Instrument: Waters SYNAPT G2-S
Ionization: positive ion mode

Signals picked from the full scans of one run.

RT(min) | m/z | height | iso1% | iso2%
3.58 | 291.945 | 1.0e2 | - | -
3.58 | 290.074 | 9.8e1 | - | -
3.60 | 216.099 | 1.7e2 | - | -
3.60 | 269.918 | 1.6e2 | - | -
3.60 | 270.916 | 1.4e2 | - | -
3.60 | 258.150 | 1.4e2 | - | -
3.60 | 143.960 | 1.2e2 | - | -
3.60 | 165.902 | 9.8e1 | - | -
3.62 | 160.917 | 1.4e2 | - | -
3.62 | 205.931 | 1.3e2 | - | -
3.62 | 218.939 | 1.2e2 | - | -
3.62 | 288.928 | 1.2e2 | - | -
3.62 | 194.934 | 1.1e2 | - | -
3.62 | 121.065 | 9.6e1 | - | -
3.63 | 233.079 | 2.0e2 | - | -
3.63 | 284.893 | 1.9e2 | - | -
3.63 | 272.881 | 1.6e2 | - | -
3.63 | 296.905 | 1.4e2 | - | -
3.63 | 288.921 | 1.1e2 | - | -
3.63 | 125.964 | 1.1e2 | - | -
3.63 | 300.878 | 1.1e2 | - | -
3.63 | 141.072 | 9.6e1 | - | -
3.65 | 286.890 | 1.5e2 | - | -
3.65 | 112.052 | 1.4e2 | - | -
3.65 | 223.908 | 1.3e2 | - | -
3.65 | 168.013 | 1.2e2 | - | -
3.65 | 157.973 | 1.1e2 | - | -
3.65 | 287.889 | 1.1e2 | - | -
3.65 | 190.995 | 1.1e2 | - | -
3.65 | 207.947 | 1.0e2 | - | -
3.67 | 152.980 | 1.8e2 | - | -
3.67 | 231.897 | 1.8e2 | - | -
3.67 | 191.918 | 1.7e2 | - | -
3.67 | 291.866 | 1.3e2 | - | -
3.68 | 119.089 | 1.2e2 | - | -
3.71 | 142.964 | 1.9e2 | - | -
3.71 | 299.923 | 9.8e1 | - | -
3.73 | 286.920 | 1.6e2 | - | -
3.73 | 275.891 | 1.5e2 | - | -
3.73 | 213.965 | 1.2e2 | - | -
3.73 | 318.052 | 1.1e2 | - | -
3.73 | 247.891 | 1.0e2 | - | -
3.75 | 194.951 | 1.7e2 | - | -
3.75 | 232.929 | 1.6e2 | - | -
3.75 | 182.985 | 1.5e2 | - | -
3.75 | 293.107 | 1.0e2 | - | -
3.75 | 277.873 | 9.8e1 | - | -
3.76 | 245.186 | 1.6e2 | - | -
3.76 | 284.897 | 1.4e2 | - | -
3.76 | 336.869 | 1.2e2 | - | -
3.80 | 217.104 | 2.5e3 | - | -
3.80 | 142.961 | 1.7e2 | - | -
3.80 | 158.969 | 1.5e2 | - | -
3.80 | 153.959 | 1.4e2 | - | -
3.80 | 223.908 | 1.4e2 | - | -
3.80 | 231.083 | 1.2e2 | - | -
3.80 | 210.947 | 1.2e2 | - | -
3.80 | 220.181 | 1.1e2 | - | -
3.80 | 282.222 | 1.1e2 | - | -
3.80 | 295.196 | 9.9e1 | - | -
3.81 | 138.972 | 2.0e2 | - | -
3.81 | 200.974 | 1.5e2 | - | -
3.81 | 290.076 | 1.4e2 | - | -
3.81 | 226.924 | 1.0e2 | - | -
3.81 | 180.067 | 9.8e1 | - | -
3.83 | 174.900 | 1.5e2 | - | -
3.83 | 301.861 | 1.0e2 | - | -
3.86 | 365.105 | 1.5e2 | - | -
3.86 | 100.076 | 1.3e2 | - | -
3.86 | 220.112 | 1.2e2 | - | -
3.86 | 150.914 | 1.1e2 | - | -
3.86 | 259.891 | 9.7e1 | - | -
3.88 | 272.879 | 1.5e2 | - | -
3.88 | 189.945 | 1.3e2 | - | -
3.89 | 218.108 | 2.9e2 | - | -
3.89 | 190.945 | 2.0e2 | - | -
3.89 | 197.989 | 1.6e2 | - | -
3.89 | 143.997 | 1.3e2 | - | -
3.89 | 277.872 | 1.3e2 | - | -
3.89 | 172.942 | 1.3e2 | - | -
3.89 | 132.972 | 1.3e2 | - | -
3.89 | 141.970 | 1.1e2 | - | -
3.89 | 232.909 | 1.0e2 | - | -
3.91 | 112.052 | 9.9e1 | - | -
3.93 | 154.942 | 3.0e2 | - | -
3.93 | 226.954 | 2.1e2 | - | -
3.93 | 210.951 | 1.3e2 | - | -
3.93 | 208.957 | 1.1e2 | - | -
3.93 | 270.886 | 1.1e2 | - | -
3.94 | 189.000 | 1.7e2 | - | -
3.94 | 107.950 | 1.4e2 | - | -
3.94 | 143.959 | 1.2e2 | - | -
3.94 | 296.908 | 1.1e2 | - | -
3.96 | 145.989 | 2.2e2 | - | -
3.96 | 186.965 | 1.4e2 | - | -
3.96 | 181.929 | 1.1e2 | - | -
3.96 | 204.028 | 1.0e2 | - | -
3.96 | 155.994 | 9.8e1 | - | -
3.98 | 177.949 | 3.3e2 | - | -
3.98 | 220.875 | 2.0e2 | - | -
3.98 | 195.958 | 1.9e2 | - | -
3.98 | 259.894 | 1.5e2 | - | -
3.98 | 147.031 | 1.3e2 | - | -
3.98 | 175.131 | 1.0e2 | - | -
4.01 | 233.078 | 1.7e2 | - | -
4.01 | 160.966 | 1.4e2 | - | -
4.01 | 134.039 | 1.4e2 | - | -
4.01 | 318.863 | 1.1e2 | - | -
4.01 | 108.960 | 9.6e1 | - | -
4.02 | 247.943 | 1.8e2 | - | -
4.02 | 208.133 | 1.6e2 | - | -
4.02 | 212.964 | 1.6e2 | - | -
4.02 | 209.928 | 1.5e2 | - | -
4.02 | 245.079 | 1.5e2 | - | -
4.02 | 275.889 | 1.3e2 | - | -
4.02 | 218.930 | 1.3e2 | - | -
4.02 | 180.991 | 1.1e2 | - | -
4.02 | 153.960 | 1.1e2 | - | -
4.04 | 175.970 | 1.5e2 | - | -
4.04 | 272.930 | 1.4e2 | - | -
4.04 | 146.981 | 1.3e2 | - | -
4.04 | 205.931 | 1.0e2 | - | -
4.04 | 264.871 | 9.9e1 | - | -
4.04 | 199.939 | 9.9e1 | - | -
4.04 | 185.115 | 9.8e1 | - | -
4.06 | 172.152 | 2.1e2 | - | -
4.06 | 158.970 | 1.9e2 | - | -
4.06 | 162.937 | 1.5e2 | - | -
4.06 | 139.051 | 1.2e2 | - | -
4.06 | 288.921 | 1.1e2 | - | -
4.07 | 277.125 | 2.6e2 | - | -
4.07 | 309.936 | 2.1e2 | - | -
4.07 | 298.879 | 1.6e2 | - | -
4.07 | 218.939 | 1.5e2 | - | -
4.07 | 103.956 | 1.5e2 | - | -
4.07 | 287.890 | 1.4e2 | - | -
4.07 | 197.986 | 1.2e2 | - | -
4.07 | 237.908 | 9.7e1 | - | -
4.09 | 129.979 | 1.6e2 | - | -
4.09 | 154.967 | 1.3e2 | - | -
4.09 | 140.995 | 1.3e2 | - | -
4.09 | 125.003 | 1.1e2 | - | -
4.09 | 121.970 | 1.1e2 | - | -
4.11 | 219.897 | 2.7e2 | - | -
4.11 | 141.935 | 1.5e2 | - | -
4.11 | 191.143 | 1.4e2 | - | -
4.11 | 280.984 | 1.2e2 | - | -
4.11 | 272.876 | 1.1e2 | - | -
4.11 | 119.049 | 9.9e1 | - | -
4.11 | 157.975 | 9.9e1 | - | -
4.12 | 198.938 | 1.4e2 | - | -
4.12 | 286.926 | 1.3e2 | - | -
4.12 | 186.924 | 1.2e2 | - | -
4.12 | 245.186 | 1.1e2 | - | -
4.15 | 130.982 | 2.3e2 | - | -
4.15 | 276.908 | 1.7e2 | - | -
4.15 | 201.889 | 1.4e2 | - | -
4.15 | 102.971 | 1.2e2 | - | -
4.15 | 171.977 | 1.0e2 | - | -
4.15 | 290.892 | 1.0e2 | - | -
4.15 | 414.266 | 9.6e1 | - | -
4.17 | 153.003 | 2.1e2 | - | -
4.17 | 297.875 | 1.6e2 | - | -
4.17 | 201.885 | 1.5e2 | - | -
4.17 | 272.879 | 1.5e2 | - | -
4.17 | 328.876 | 1.3e2 | - | -
4.17 | 208.912 | 1.2e2 | - | -
4.17 | 290.088 | 1.2e2 | - | -
4.17 | 278.903 | 1.0e2 | - | -
4.19 | 309.936 | 2.1e2 | - | -
4.19 | 168.014 | 1.3e2 | - | -
4.19 | 210.948 | 1.3e2 | - | -
4.19 | 277.873 | 1.2e2 | - | -
4.19 | 215.090 | 1.2e2 | - | -
4.19 | 230.956 | 1.1e2 | - | -
4.19 | 160.916 | 1.1e2 | - | -
4.20 | 234.950 | 2.7e2 | - | -
4.20 | 232.944 | 1.9e2 | - | -
4.20 | 189.945 | 1.2e2 | - | -
4.20 | 262.861 | 1.2e2 | - | -
4.20 | 159.100 | 1.2e2 | - | -
4.20 | 232.928 | 1.1e2 | - | -
4.20 | 150.915 | 1.1e2 | - | -
4.20 | 195.968 | 1.1e2 | - | -
4.20 | 150.026 | 9.9e1 | - | -
4.20 | 210.903 | 9.5e1 | - | -
4.22 | 194.939 | 1.2e2 | - | -
4.22 | 296.905 | 1.0e2 | - | -
4.24 | 133.927 | 2.0e2 | - | -
4.24 | 152.979 | 1.8e2 | - | -
4.24 | 158.964 | 1.8e2 | - | -
4.24 | 318.051 | 1.2e2 | - | -
4.24 | 206.949 | 1.2e2 | - | -
4.24 | 196.919 | 1.1e2 | - | -
4.24 | 299.294 | 1.1e2 | - | -
4.24 | 300.875 | 1.0e2 | - | -
4.24 | 205.931 | 9.8e1 | - | -
4.24 | 163.002 | 9.8e1 | - | -
4.25 | 218.869 | 1.9e2 | - | -
4.25 | 475.327 | 1.0e2 | - | -
